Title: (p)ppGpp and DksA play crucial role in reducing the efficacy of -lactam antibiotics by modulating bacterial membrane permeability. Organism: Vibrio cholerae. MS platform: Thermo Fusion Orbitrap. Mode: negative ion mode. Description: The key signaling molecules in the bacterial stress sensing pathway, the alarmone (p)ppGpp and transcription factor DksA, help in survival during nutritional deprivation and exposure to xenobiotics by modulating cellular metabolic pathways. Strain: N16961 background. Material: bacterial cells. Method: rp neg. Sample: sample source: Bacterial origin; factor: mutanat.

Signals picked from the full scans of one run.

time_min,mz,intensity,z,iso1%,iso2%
2.09,189.8610,3.4e3,-,-,-
2.09,433.8370,3.3e3,-,-,-
2.09,170.9435,3.0e3,-,-,-
2.09,196.8528,2.7e3,-,-,-
2.12,330.0611,2.7e4,-,-,-
2.12,365.8840,9.6e3,-,-,-
2.12,328.9039,9.5e3,-,-,-
2.12,106.9435,4.1e3,-,-,-
2.12,460.8559,4.0e3,-,-,-
2.12,174.8871,4.0e3,-,-,-
2.12,266.8509,3.9e3,-,-,-
2.12,275.0887,3.9e3,-,-,-
2.12,94.9249,3.6e3,-,-,-
2.15,216.8804,1.6e4,-,-,-
2.15,215.0198,7.0e3,-,-,-
2.15,130.9440,4.0e3,-,-,-
2.15,246.9653,3.9e3,-,-,-
2.15,292.8700,3.8e3,-,-,-
2.15,199.0976,3.7e3,-,-,-
2.15,181.9472,3.4e3,-,-,-
2.15,257.9188,3.3e3,-,-,-
2.18,206.9887,2.3e4,-,-,-
2.18,72.9929,1.9e4,-,-,-
2.18,134.8660,1.4e4,-,-,-
2.18,191.8551,1.0e4,-,-,-
2.18,311.9245,9.2e3,-,-,-
2.18,329.9295,8.0e3,-,-,-
2.18,216.9442,7.4e3,-,-,-
2.18,91.2344,7.3e3,-,-,-
2.18,232.9884,6.1e3,-,-,-
2.18,421.8837,5.7e3,-,-,-
2.18,223.9789,5.6e3,-,-,-
2.18,197.8521,3.8e3,-,-,-
2.18,362.9409,3.7e3,-,-,-
2.18,359.8712,3.2e3,-,-,-
2.21,261.9419,3.4e4,-,-,-
2.21,201.9969,3.0e4,-,-,-
2.21,99.0086,2.5e4,-,-,-
2.21,204.0336,2.3e4,-,-,-
2.21,174.9779,1.1e4,-,-,-
2.21,90.9943,1.0e4,-,-,-
2.21,233.9469,1.0e4,-,-,-
2.21,274.9764,8.1e3,-,-,-
2.21,204.9935,8.0e3,-,-,-
2.21,200.9718,7.8e3,-,-,-
2.21,251.9131,6.2e3,-,-,-
2.21,146.9340,5.4e3,-,-,-
2.21,218.9445,5.1e3,-,-,-
2.21,257.9475,4.2e3,-,-,-
2.21,336.8909,3.9e3,-,-,-
2.21,125.0242,3.4e3,-,-,-
2.21,112.0038,2.8e3,-,-,-
2.23,151.0260,1.2e4,-,-,-
2.23,356.8307,1.0e4,-,-,-
2.23,226.0156,6.9e3,-,-,-
2.23,214.8926,6.3e3,-,-,-
2.23,511.7925,4.5e3,-,-,-
2.23,159.8867,4.2e3,-,-,-
2.23,126.0559,3.9e3,-,-,-
2.23,324.8464,3.5e3,-,-,-
2.23,222.8423,3.1e3,-,-,-
2.23,446.9062,3.1e3,-,-,-
2.23,327.9213,2.9e3,-,-,-
2.23,556.8160,2.9e3,-,-,-
2.23,433.8717,2.5e3,-,-,-
2.26,308.0990,1.1e4,-,-,-
2.26,144.0301,9.7e3,-,-,-
2.26,119.9074,7.5e3,-,-,-
2.26,389.0790,7.5e3,-,-,-
2.26,342.0960,6.8e3,-,-,-
2.26,135.0310,6.6e3,-,-,-
2.26,370.8864,5.6e3,-,-,-
2.26,325.0891,5.5e3,-,-,-
2.26,203.8444,4.6e3,-,-,-
2.26,343.8674,4.5e3,-,-,-
2.26,225.9267,4.5e3,-,-,-
2.26,357.8731,4.3e3,-,-,-
2.26,262.0933,3.9e3,-,-,-
2.26,410.8126,3.4e3,-,-,-
2.26,188.8613,3.1e3,-,-,-
2.26,257.8568,2.2e3,-,-,-
2.29,179.9362,2.3e4,-,-,-
2.29,353.8961,1.7e4,-,-,-
2.29,260.9164,1.4e4,-,-,-
2.29,90.9934,1.4e4,-,-,-
2.29,256.8933,1.2e4,-,-,-
2.29,155.0348,6.4e3,-,-,-
2.29,219.9312,6.2e3,-,-,-
2.29,100.0038,5.7e3,-,-,-
2.29,414.7895,3.9e3,-,-,-
2.29,92.0097,3.4e3,-,-,-
2.29,426.0225,3.0e3,-,-,-
2.32,303.9137,3.3e4,-,-,-
2.32,134.8647,2.1e4,-,-,-
2.32,136.8630,1.3e4,-,-,-
2.32,237.9078,5.8e3,-,-,-
2.32,388.8914,5.7e3,-,-,-
2.32,391.8880,4.3e3,-,-,-
2.32,365.8891,3.6e3,-,-,-
2.32,322.8869,3.2e3,-,-,-
2.35,163.8973,1.2e4,-,-,-
2.35,134.9878,5.9e3,-,-,-
2.35,395.9087,2.9e3,-,-,-
2.35,158.8931,2.8e3,-,-,-
2.38,105.0192,2.1e4,-,-,-
2.38,88.9879,1.2e4,-,-,-
2.38,218.0670,8.5e3,-,-,-
2.38,264.0282,4.4e3,-,-,-
2.38,196.9218,3.6e3,-,-,-
2.41,324.9891,1.6e4,-,-,-
2.41,392.9767,7.2e3,-,-,-
2.41,370.9948,6.2e3,-,-,-
2.41,238.0253,5.6e3,-,-,-
2.41,442.9594,4.8e3,-,-,-
2.41,257.9548,4.3e3,-,-,-
2.41,155.0097,4.1e3,-,-,-
2.44,316.0416,1.3e4,-,-,-
2.44,333.0319,1.1e4,-,-,-
2.44,390.9929,4.9e3,-,-,-
2.44,384.0292,4.6e3,-,-,-
2.44,445.9435,4.5e3,-,-,-
2.44,346.0560,3.7e3,-,-,-
2.44,306.0129,3.6e3,-,-,-
2.44,292.0753,3.2e3,-,-,-
2.47,115.9205,3.3e4,-,-,-
2.47,132.8677,3.1e4,-,-,-
2.47,360.9983,1.5e4,-,-,-
2.47,341.0392,1.3e4,-,-,-
2.47,341.0299,1.2e4,-,-,-
2.47,244.0595,1.1e4,-,-,-
2.47,328.0400,1.0e4,-,-,-
2.47,215.0198,1.0e4,-,-,-
2.47,369.0085,8.9e3,-,-,-
2.47,333.0942,5.8e3,-,-,-
2.47,385.9896,5.7e3,-,-,-
2.47,209.9354,5.4e3,-,-,-
2.47,407.8981,5.2e3,-,-,-
2.47,371.9215,4.5e3,-,-,-
2.47,68.9955,3.9e3,-,-,-
2.47,190.8883,3.1e3,-,-,-
2.50,367.9272,3.3e4,-,-,-
2.50,357.0553,3.0e4,-,-,-
2.50,377.9561,1.8e4,-,-,-
2.50,359.0315,1.7e4,-,-,-
2.50,275.0100,1.7e4,-,-,-
2.50,437.9673,1.7e4,-,-,-
2.50,405.9011,1.4e4,-,-,-
2.50,200.0565,1.4e4,-,-,-
2.50,404.9752,1.4e4,-,-,-
2.50,173.9261,1.3e4,-,-,-
2.50,319.0784,1.3e4,-,-,-
2.50,396.0274,9.5e3,-,-,-
2.50,383.9905,8.4e3,-,-,-
2.50,327.0239,8.3e3,-,-,-
2.50,290.0652,7.8e3,-,-,-
2.50,472.9625,7.4e3,-,-,-
2.50,140.0352,5.4e3,-,-,-
2.50,342.9973,5.0e3,-,-,-
2.50,394.9462,4.7e3,-,-,-
2.50,395.0112,4.5e3,-,-,-
2.50,244.1304,4.3e3,-,-,-
2.53,455.9724,2.5e4,-,-,-
2.53,369.9243,2.3e4,-,-,-
2.53,403.9039,1.6e4,-,-,-
2.53,342.9873,1.3e4,-,-,-
2.53,110.0246,1.0e4,-,-,-
2.53,307.0554,9.3e3,-,-,-
2.53,477.9542,8.1e3,-,-,-
2.53,344.9876,7.4e3,-,-,-
2.53,331.0365,6.6e3,-,-,-
2.53,410.9748,6.2e3,-,-,-
2.53,427.9385,5.8e3,-,-,-
2.53,357.0428,4.6e3,-,-,-
2.53,545.9422,4.0e3,-,-,-
2.53,182.9546,3.8e3,-,-,-
2.53,263.8557,3.6e3,-,-,-
2.53,347.0265,3.5e3,-,-,-
2.53,152.9253,2.4e3,-,-,-
2.56,301.0211,9.8e3,-,-,-
2.56,152.0352,6.8e3,-,-,-
2.56,409.0139,6.2e3,-,-,-
2.59,156.8947,4.7e3,-,-,-
2.59,191.9304,4.0e3,-,-,-
2.59,366.8699,3.0e3,-,-,-
2.62,190.0179,7.6e3,-,-,-
2.62,90.7730,6.3e3,-,-,-
2.62,369.8439,4.2e3,-,-,-
2.62,165.8943,4.1e3,-,-,-
2.62,160.8437,3.8e3,-,-,-
2.65,91.2350,6.6e3,-,-,-
2.65,232.9148,4.5e3,-,-,-
2.65,223.9022,4.5e3,-,-,-
2.65,220.8452,4.0e3,-,-,-
2.65,304.9139,3.9e3,-,-,-
2.65,261.8134,3.0e3,-,-,-
2.68,217.1194,9.8e3,-,-,-
2.68,90.9951,9.6e3,-,-,-
2.68,169.0869,2.8e3,-,-,-
2.68,209.9274,2.8e3,-,-,-
2.71,342.9974,1.1e4,-,-,-
2.71,148.0614,5.9e3,-,-,-
2.71,263.9555,4.8e3,-,-,-
2.71,232.9445,3.8e3,-,-,-
2.71,104.9280,3.2e3,-,-,-
2.71,95.0249,2.7e3,-,-,-
2.71,186.9340,2.6e3,-,-,-
2.74,275.0100,3.4e4,-,-,-
2.74,228.9603,2.3e4,-,-,-
2.74,321.0154,1.7e4,-,-,-
2.74,276.0178,1.6e4,-,-,-
2.74,389.0029,1.3e4,-,-,-
2.74,148.9701,1.2e4,-,-,-
2.74,278.0182,8.3e3,-,-,-
2.74,292.0002,6.0e3,-,-,-
2.74,437.8314,3.3e3,-,-,-
2.77,282.8413,6.0e3,-,-,-
2.77,245.1144,5.3e3,-,-,-
2.77,370.9979,4.5e3,-,-,-
2.77,170.9439,4.3e3,-,-,-
2.77,327.8774,4.1e3,-,-,-
2.77,155.0712,3.3e3,-,-,-
2.77,216.9372,2.6e3,-,-,-
2.80,664.0567,4.4e3,-,-,-
2.80,324.9427,4.4e3,-,-,-
2.80,276.9884,3.7e3,-,-,-
2.80,257.9185,3.1e3,-,-,-
2.80,124.8944,3.0e3,-,-,-
2.80,159.8868,2.2e3,-,-,-
2.82,91.0141,1.7e4,-,-,-
2.82,297.0858,8.3e3,-,-,-
2.82,162.8933,7.3e3,-,-,-
2.82,186.9294,5.1e3,-,-,-
2.82,222.8299,5.0e3,-,-,-
2.82,334.8803,3.8e3,-,-,-
2.82,595.6640,3.1e3,-,-,-
2.82,309.8796,2.9e3,-,-,-
2.82,304.8696,2.5e3,-,-,-
2.85,90.9929,1.8e4,-,-,-
2.85,321.0495,1.6e4,-,-,-
2.85,163.9287,7.1e3,-,-,-
2.85,259.0010,6.3e3,-,-,-
2.85,126.8808,5.8e3,-,-,-
2.85,157.8629,4.5e3,-,-,-
2.85,247.8849,4.4e3,-,-,-
2.85,404.1316,3.6e3,-,-,-
2.85,161.8756,3.4e3,-,-,-
2.85,171.0063,3.1e3,-,-,-
2.88,174.0230,1.6e4,-,-,-
2.88,200.0564,1.2e4,-,-,-
2.88,242.0106,1.1e4,-,-,-
2.88,421.8837,7.8e3,-,-,-
2.88,179.9811,5.6e3,-,-,-
2.88,246.8645,4.7e3,-,-,-
2.88,410.8126,3.7e3,-,-,-
2.88,194.8556,3.7e3,-,-,-
2.88,165.8438,3.5e3,-,-,-
2.88,161.8939,3.2e3,-,-,-
2.88,292.8701,3.1e3,-,-,-
2.88,433.8718,2.7e3,-,-,-
2.88,130.0330,2.6e3,-,-,-
2.91,324.8808,9.5e3,-,-,-
2.91,492.8058,5.4e3,-,-,-
2.91,689.1233,3.2e3,-,-,-
2.91,254.9171,2.7e3,-,-,-
2.94,279.0600,1.5e4,-,-,-
2.94,103.0399,1.4e4,-,-,-
2.94,209.9491,1.2e4,-,-,-
2.94,220.1469,9.4e3,-,-,-
2.94,239.0674,6.7e3,-,-,-
2.94,212.8847,3.4e3,-,-,-
2.94,115.0035,2.7e3,-,-,-
2.97,133.0505,3.1e4,-,-,-
2.97,325.0655,9.8e3,-,-,-
2.97,205.0354,6.5e3,-,-,-
2.97,347.0475,5.4e3,-,-,-
2.97,315.0368,3.1e3,-,-,-
2.97,107.9936,3.0e3,-,-,-
2.97,189.8612,2.5e3,-,-,-
2.97,216.8708,2.5e3,-,-,-
3.00,91.0147,1.2e4,-,-,-
3.00,289.1044,7.9e3,-,-,-
3.00,342.0557,5.5e3,-,-,-
3.00,350.0761,5.5e3,-,-,-
3.00,88.0120,4.8e3,-,-,-
3.00,387.1146,4.2e3,-,-,-
3.00,393.8499,4.2e3,-,-,-
3.00,355.9952,4.0e3,-,-,-
3.00,324.8590,3.4e3,-,-,-
3.00,136.8944,3.4e3,-,-,-
3.03,146.9232,2.7e4,-,-,-
3.03,128.9594,2.6e4,-,-,-
3.03,261.8925,1.6e4,-,-,-
3.03,252.9968,1.4e4,-,-,-
3.03,263.8896,1.1e4,-,-,-
3.03,281.9501,1.1e4,-,-,-
3.03,215.8869,1.0e4,-,-,-
3.03,271.9211,8.6e3,-,-,-
3.03,253.8608,8.0e3,-,-,-
3.03,311.8750,6.8e3,-,-,-
3.03,251.8638,6.4e3,-,-,-
3.03,162.0420,5.9e3,-,-,-
3.03,114.0195,5.9e3,-,-,-
3.03,225.9157,5.5e3,-,-,-
3.03,234.8558,5.3e3,-,-,-
3.03,208.9368,4.4e3,-,-,-
3.03,156.8947,4.1e3,-,-,-
3.03,556.8161,3.9e3,-,-,-
3.06,633.1272,1.9e4,-,-,-
3.06,91.0115,1.3e4,-,-,-
3.06,166.9242,6.3e3,-,-,-
3.06,195.8552,3.9e3,-,-,-
3.06,85.0293,3.8e3,-,-,-
3.06,191.9307,3.7e3,-,-,-
3.06,118.9324,3.6e3,-,-,-
3.06,246.0620,3.0e3,-,-,-
3.09,664.0568,5.4e3,-,-,-
3.09,146.9340,5.2e3,-,-,-
3.09,117.9357,5.1e3,-,-,-
3.09,214.8925,4.3e3,-,-,-
3.09,443.8310,3.7e3,-,-,-
3.09,257.0304,3.6e3,-,-,-
3.09,360.8576,2.5e3,-,-,-
3.12,102.0195,2.6e4,-,-,-
3.12,163.8468,8.4e3,-,-,-
3.12,320.8864,6.1e3,-,-,-
3.12,357.8730,4.8e3,-,-,-
3.12,628.0562,4.4e3,-,-,-
3.12,190.8883,4.0e3,-,-,-
3.12,141.0191,3.9e3,-,-,-
3.12,342.9476,3.7e3,-,-,-
3.12,343.9062,3.4e3,-,-,-
3.12,282.8802,3.1e3,-,-,-
3.12,155.0713,2.8e3,-,-,-
3.15,307.8907,1.6e4,-,-,-
3.15,439.8886,8.6e3,-,-,-
3.15,403.8787,5.9e3,-,-,-
3.15,330.8993,5.4e3,-,-,-
3.15,218.0671,5.1e3,-,-,-
3.15,634.1303,4.4e3,-,-,-
3.15,174.0593,4.0e3,-,-,-
3.15,112.0232,3.9e3,-,-,-
3.15,257.9190,3.8e3,-,-,-
3.15,369.8440,3.7e3,-,-,-
3.18,82.9717,3.3e4,-,-,-
3.18,161.0455,1.6e4,-,-,-
3.18,218.0493,1.0e4,-,-,-
3.18,112.0038,4.1e3,-,-,-
3.18,172.0978,3.4e3,-,-,-
3.18,181.9376,2.7e3,-,-,-
3.21,116.0351,3.1e4,-,-,-
3.21,88.0038,1.2e4,-,-,-
3.21,184.9159,9.2e3,-,-,-
3.21,337.0444,7.3e3,-,-,-
3.21,269.9065,4.8e3,-,-,-
3.21,511.8530,4.7e3,-,-,-
3.21,186.9339,4.0e3,-,-,-
3.21,368.8899,3.9e3,-,-,-
3.21,263.8557,3.7e3,-,-,-
3.24,136.8630,1.1e4,-,-,-
3.24,311.0999,7.1e3,-,-,-
3.24,213.1244,6.5e3,-,-,-
3.24,286.9084,4.7e3,-,-,-
3.24,387.8757,4.1e3,-,-,-
3.24,220.8452,4.1e3,-,-,-
3.24,199.0976,3.9e3,-,-,-
3.24,369.8611,3.4e3,-,-,-
3.24,118.9323,3.1e3,-,-,-
3.27,325.9012,8.5e3,-,-,-
3.27,269.8452,7.5e3,-,-,-
3.27,370.8864,4.9e3,-,-,-
3.27,248.8872,4.7e3,-,-,-
3.27,304.8695,4.5e3,-,-,-
3.27,217.8502,4.5e3,-,-,-
3.27,165.8943,3.8e3,-,-,-
3.27,250.9210,3.5e3,-,-,-
3.27,110.9851,2.6e3,-,-,-
3.30,265.9508,1.2e4,-,-,-
3.30,138.0195,8.0e3,-,-,-
3.30,343.8937,6.4e3,-,-,-
3.30,148.9496,6.1e3,-,-,-
3.30,229.0120,5.0e3,-,-,-
3.30,361.8724,4.9e3,-,-,-
3.30,287.9056,4.6e3,-,-,-
3.30,433.8716,4.0e3,-,-,-
3.30,410.8124,4.0e3,-,-,-
3.30,374.9067,3.8e3,-,-,-
3.30,177.8447,3.4e3,-,-,-
3.30,437.8312,3.4e3,-,-,-
3.30,325.9064,3.0e3,-,-,-
3.30,247.9238,2.6e3,-,-,-
3.33,117.0191,3.5e4,-,-,-
3.33,125.0355,8.0e3,-,-,-
3.33,240.9289,5.0e3,-,-,-
3.33,255.9220,4.8e3,-,-,-
3.33,170.9442,4.1e3,-,-,-
3.33,365.8493,3.9e3,-,-,-
3.33,228.9634,3.3e3,-,-,-
3.33,479.8690,3.3e3,-,-,-
3.33,377.8439,3.2e3,-,-,-
3.36,127.0148,1.8e4,-,-,-
